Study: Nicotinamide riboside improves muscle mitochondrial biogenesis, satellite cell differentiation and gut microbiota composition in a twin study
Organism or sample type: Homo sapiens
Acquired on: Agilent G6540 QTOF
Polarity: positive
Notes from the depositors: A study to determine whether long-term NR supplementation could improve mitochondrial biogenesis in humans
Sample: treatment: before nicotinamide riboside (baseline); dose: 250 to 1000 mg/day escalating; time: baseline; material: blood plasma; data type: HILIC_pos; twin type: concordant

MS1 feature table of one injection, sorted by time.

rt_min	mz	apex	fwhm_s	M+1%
3.34	1005.514	1.1e3	6	-
3.34	1469.293	9.3e2	6	125
3.34	1510.273	8.9e2	2	72
3.34	1173.431	8.8e2	3	108
3.34	561.375	6.6e2	7	-
3.34	795.613	5.6e2	6	-
3.34	1593.237	5.5e2	5	110
3.34	430.301	5.2e2	7	-
3.34	1595.737	4.2e2	4	-
3.34	1387.337	4.0e2	6	121
3.35	1300.378	2.1e3	7	41
3.35	357.240	8.5e2	9	-
3.35	1090.475	8.0e2	6	-
3.35	504.336	6.1e2	10	-
3.35	577.368	5.8e2	7	-
3.35	635.412	5.8e2	8	-
3.35	1428.315	5.3e2	4	-
3.36	1134.449	1.3e3	6	36
3.36	517.348	1.0e3	8	-
3.36	922.546	6.3e2	6	-
3.36	605.402	4.0e2	9	-
3.37	196.074	1.9e3	2	-
3.37	429.297	1.3e3	9	-
3.37	534.699	8.8e2	2	-
3.37	591.390	6.9e2	4	55
3.37	416.285	5.8e2	10	-
3.37	237.234	5.8e2	24	-
3.38	156.042	1.6e3	9	-
3.38	233.079	5.8e2	9	-
3.38	425.365	3.8e2	7	-
3.39	266.152	4.4e2	4	-
3.39	193.143	4.3e2	4	-
3.40	364.340	9.8e2	4	-
3.40	111.091	5.3e2	17	-
3.41	1008.074	2.0e3	4	-
3.41	1006.079	2.0e3	3	-
3.41	861.571	1.7e3	2	-
3.41	838.642	1.7e3	2	-
3.41	817.715	1.5e3	2	-
3.41	819.711	1.3e3	2	-
3.41	840.640	1.3e3	2	-
3.41	880.502	1.3e3	2	-
3.41	139.122	1.1e3	5	-
3.41	395.355	1.0e3	3	-
3.41	863.571	9.9e2	2	-
3.41	924.356	8.9e2	4	-
3.41	878.505	8.9e2	4	-
3.41	821.708	8.4e2	3	-
3.41	636.414	8.3e2	6	-
3.41	158.153	7.9e2	4	-
3.41	966.216	7.3e2	4	-
3.41	786.280	7.1e2	3	-
3.41	884.494	6.7e2	3	-
3.41	989.144	5.6e2	2	-
3.41	983.150	5.5e2	4	-
3.41	858.212	5.3e2	3	-
3.41	234.222	5.1e2	5	-
3.41	167.154	5.1e2	5	-
3.41	501.204	4.7e2	4	-
3.41	157.133	3.7e2	3	-
3.42	412.620	1.6e3	12	-
3.42	264.755	1.5e3	14	-
3.42	1004.080	1.5e3	2	-
3.42	486.552	1.5e3	5	-
3.42	116.891	1.3e3	6	-
3.42	1012.071	1.2e3	2	-
3.42	560.485	1.2e3	6	-
3.42	284.295	1.1e3	4	-
3.42	151.097	9.2e2	5	-
3.42	985.145	8.2e2	4	-
3.42	784.279	8.1e2	4	-
3.42	987.142	8.0e2	4	-
3.42	632.423	8.0e2	4	-
3.42	782.283	7.8e2	4	-
3.42	340.684	7.6e2	7	-
3.42	706.352	7.5e2	3	-
3.42	712.344	7.4e2	3	-
3.42	798.781	7.2e2	4	-
3.42	1014.070	7.2e2	3	-
3.42	926.353	5.7e2	4	-
3.42	1002.083	5.6e2	2	-
3.42	556.491	5.6e2	6	-
3.42	91.966	5.2e2	3	-
3.42	962.220	5.2e2	4	-
3.42	155.118	4.1e2	5	-
3.43	338.688	2.0e3	13	-
3.43	188.826	1.9e3	13	-
3.43	484.555	1.8e3	5	-
3.43	410.623	1.6e3	11	-
3.43	55.990	1.3e3	2	-
3.43	708.346	1.2e3	4	-
3.43	337.144	1.2e3	4	-
3.43	634.418	1.2e3	4	-
3.43	350.325	1.1e3	4	-
3.43	558.488	1.1e3	4	-
3.43	408.625	9.2e2	5	-
3.43	195.122	9.0e2	5	-
3.43	190.823	8.9e2	3	-
3.43	710.346	7.7e2	6	-
3.43	227.169	7.4e2	9	-
